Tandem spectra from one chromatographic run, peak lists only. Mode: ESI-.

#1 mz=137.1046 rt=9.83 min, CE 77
49.1973: 13; 53.6909: 12;
56.5784: 12; 137.1044: 100

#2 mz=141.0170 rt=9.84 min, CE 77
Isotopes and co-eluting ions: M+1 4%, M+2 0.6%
59.0139: 100

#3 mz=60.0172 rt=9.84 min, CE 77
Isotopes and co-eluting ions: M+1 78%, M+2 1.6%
60.0173: 100

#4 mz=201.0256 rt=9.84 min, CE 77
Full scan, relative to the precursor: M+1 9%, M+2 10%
59.0139: 100; 157.0363: 6;
201.0265: 6

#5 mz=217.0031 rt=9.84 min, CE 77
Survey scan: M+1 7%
59.0139: 100; 158.3221: 3;
174.9925: 29; 217.0029: 8

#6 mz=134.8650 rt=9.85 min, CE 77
99.9258: 20; 134.8656: 100

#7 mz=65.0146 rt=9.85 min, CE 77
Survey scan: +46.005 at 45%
53.8622: 6; 65.0146: 100

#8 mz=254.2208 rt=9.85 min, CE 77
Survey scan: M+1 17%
56.9935: 28; 75.9033: 29;
92.0395: 27; 241.7588: 30;
254.2206: 100

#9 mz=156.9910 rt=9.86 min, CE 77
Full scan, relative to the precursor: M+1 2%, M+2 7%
59.0139: 100; 96.9517: 4

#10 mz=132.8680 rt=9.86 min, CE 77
54.5961: 4; 88.6984: 3;
132.8680: 100

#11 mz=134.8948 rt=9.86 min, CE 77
99.9259: 18; 120.9501: 3;
134.8948: 100

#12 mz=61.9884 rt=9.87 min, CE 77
45.9935: 7; 61.9884: 100

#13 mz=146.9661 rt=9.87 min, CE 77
45.9935: 5; 61.9885: 100

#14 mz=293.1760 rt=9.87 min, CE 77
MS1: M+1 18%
71.0145: 6; 144.0708: 6;
148.1547: 5; 192.1166: 7;
220.1470: 43; 221.1550: 100;
236.1055: 65

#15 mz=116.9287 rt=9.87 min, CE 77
42.6316: 4; 52.3458: 3;
52.3981: 3; 59.0142: 4;
99.9258: 38; 116.9286: 100

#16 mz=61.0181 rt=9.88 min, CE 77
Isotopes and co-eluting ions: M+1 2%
61.0182: 100

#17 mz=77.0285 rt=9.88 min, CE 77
52.5184: 11; 53.6393: 11;
77.0286: 100

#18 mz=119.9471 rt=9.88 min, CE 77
49.6562: 8; 61.9885: 100;
68.8874: 10; 71.8853: 10;
87.2896: 9; 91.6694: 10

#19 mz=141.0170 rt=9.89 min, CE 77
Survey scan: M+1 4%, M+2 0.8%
59.0139: 100

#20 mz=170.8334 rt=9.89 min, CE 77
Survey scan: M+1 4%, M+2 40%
42.7104: 44; 52.2731: 44;
144.5302: 45; 155.9290: 48;
170.8336: 100

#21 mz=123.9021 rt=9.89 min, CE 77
44.8297: 10; 52.3526: 8;
53.2065: 11; 54.7693: 9;
123.9021: 100

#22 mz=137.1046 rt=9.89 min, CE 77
94.9808: 20; 99.9258: 27;
137.1047: 100

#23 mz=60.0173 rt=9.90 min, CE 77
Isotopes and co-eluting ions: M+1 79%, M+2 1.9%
59.0140: 1; 60.0173: 100

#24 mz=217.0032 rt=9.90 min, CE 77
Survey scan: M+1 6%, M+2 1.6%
59.0139: 100; 132.9830: 3;
145.1908: 3; 174.9928: 29;
217.0039: 7

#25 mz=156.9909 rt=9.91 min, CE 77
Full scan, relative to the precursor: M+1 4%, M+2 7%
59.0139: 100; 114.9345: 5

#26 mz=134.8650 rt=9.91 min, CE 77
40.1115: 4; 41.5001: 4;
50.7218: 4; 99.9258: 17;
134.8656: 100

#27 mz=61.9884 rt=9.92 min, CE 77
45.9935: 6; 61.9884: 100

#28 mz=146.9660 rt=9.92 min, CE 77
45.9935: 5; 61.9884: 100

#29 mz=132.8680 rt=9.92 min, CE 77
45.4827: 3; 60.9353: 3;
132.8680: 100

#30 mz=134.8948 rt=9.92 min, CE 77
99.9259: 10; 134.8948: 100

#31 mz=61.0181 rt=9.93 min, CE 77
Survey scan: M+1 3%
61.0181: 100

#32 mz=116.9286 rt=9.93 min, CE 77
73.0296: 4; 76.0556: 3;
99.9260: 31; 116.9286: 100

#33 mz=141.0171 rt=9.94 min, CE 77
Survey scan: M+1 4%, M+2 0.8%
59.0139: 100

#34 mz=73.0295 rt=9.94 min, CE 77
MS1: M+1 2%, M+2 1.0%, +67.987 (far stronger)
58.4885: 6; 73.0296: 100

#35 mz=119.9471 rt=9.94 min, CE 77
50.1896: 7; 51.9491: 9;
58.7709: 8; 59.8392: 8;
59.8659: 8; 61.9885: 100;
87.5857: 10; 100.1859: 8

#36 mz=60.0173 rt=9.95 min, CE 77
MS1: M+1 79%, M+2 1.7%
60.0173: 100

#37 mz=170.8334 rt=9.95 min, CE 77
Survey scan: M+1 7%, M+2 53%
83.9302: 65; 110.1195: 82;
155.8533: 63; 170.8342: 100

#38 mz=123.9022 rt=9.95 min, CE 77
84.8763: 9; 94.0305: 10;
110.1005: 9; 123.9024: 100

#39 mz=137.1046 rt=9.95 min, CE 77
99.9267: 21; 137.1046: 100

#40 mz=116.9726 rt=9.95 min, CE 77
71.0502: 12; 73.0299: 11;
99.9260: 100

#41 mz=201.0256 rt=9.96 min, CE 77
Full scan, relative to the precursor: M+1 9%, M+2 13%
59.0139: 100; 157.0357: 7;
201.0258: 11

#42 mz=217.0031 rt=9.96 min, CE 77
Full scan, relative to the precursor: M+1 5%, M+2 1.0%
59.0139: 100; 73.8843: 3;
117.9906: 3; 174.9930: 24;
217.0029: 6

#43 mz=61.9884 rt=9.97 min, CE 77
45.9935: 6; 61.9884: 100

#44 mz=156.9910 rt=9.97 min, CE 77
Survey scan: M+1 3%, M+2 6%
59.0139: 100; 73.5140: 5

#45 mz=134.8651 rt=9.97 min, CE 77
53.1055: 3; 57.4660: 3;
60.8672: 3; 89.3610: 4;
99.9256: 15; 121.4389: 3;
134.8658: 100

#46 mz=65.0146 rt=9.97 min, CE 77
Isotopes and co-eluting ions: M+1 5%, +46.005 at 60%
65.0146: 100

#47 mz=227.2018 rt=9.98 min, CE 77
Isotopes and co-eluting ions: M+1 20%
104.4904: 28; 227.2025: 100

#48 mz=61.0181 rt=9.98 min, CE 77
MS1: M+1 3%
61.0181: 100

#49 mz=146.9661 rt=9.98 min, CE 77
45.9935: 4; 61.9885: 100

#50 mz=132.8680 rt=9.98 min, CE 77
53.4067: 3; 80.8756: 3;
126.5586: 3; 132.8680: 100

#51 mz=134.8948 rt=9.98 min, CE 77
55.0855: 3; 77.8765: 3;
99.9257: 11; 134.8948: 100

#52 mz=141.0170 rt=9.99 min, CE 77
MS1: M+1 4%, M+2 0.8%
59.0139: 100

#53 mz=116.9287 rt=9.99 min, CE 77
43.8809: 3; 46.1504: 3;
49.7001: 3; 59.4372: 3;
63.2438: 3; 73.0297: 4;
91.6808: 4; 99.9260: 36;
116.9287: 100

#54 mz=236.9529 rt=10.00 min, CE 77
59.0138: 10; 68.9030: 8;
99.9258: 37; 107.0281: 9;
116.9287: 100

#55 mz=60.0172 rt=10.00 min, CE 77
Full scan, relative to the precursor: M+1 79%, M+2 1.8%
60.0173: 100

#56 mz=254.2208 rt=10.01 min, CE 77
56.3043: 34; 92.8195: 24;
116.4087: 28; 222.1721: 27;
254.2216: 100

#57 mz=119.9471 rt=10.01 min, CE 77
40.1495: 8; 44.1944: 8;
51.0918: 9; 61.9884: 100

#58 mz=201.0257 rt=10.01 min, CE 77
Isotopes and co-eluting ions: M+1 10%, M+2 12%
59.0139: 100; 60.3414: 2;
157.0361: 7; 201.0258: 10

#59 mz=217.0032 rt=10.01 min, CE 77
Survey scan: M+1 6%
59.0139: 100; 132.9826: 3;
142.9375: 3; 174.9932: 27;
217.0041: 5

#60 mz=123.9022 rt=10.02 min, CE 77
51.6486: 8; 74.4303: 7;
123.9021: 100

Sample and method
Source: Escherichia coli
Acquired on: Thermo Orbitrap Exploris 240
Preparation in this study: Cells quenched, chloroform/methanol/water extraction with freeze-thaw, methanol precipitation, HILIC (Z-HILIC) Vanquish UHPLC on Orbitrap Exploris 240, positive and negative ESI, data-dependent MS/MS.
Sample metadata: strain: clinical isolate; dose: 4x MIC; time: 2 h; material: bacterial cell pellet
Dataset: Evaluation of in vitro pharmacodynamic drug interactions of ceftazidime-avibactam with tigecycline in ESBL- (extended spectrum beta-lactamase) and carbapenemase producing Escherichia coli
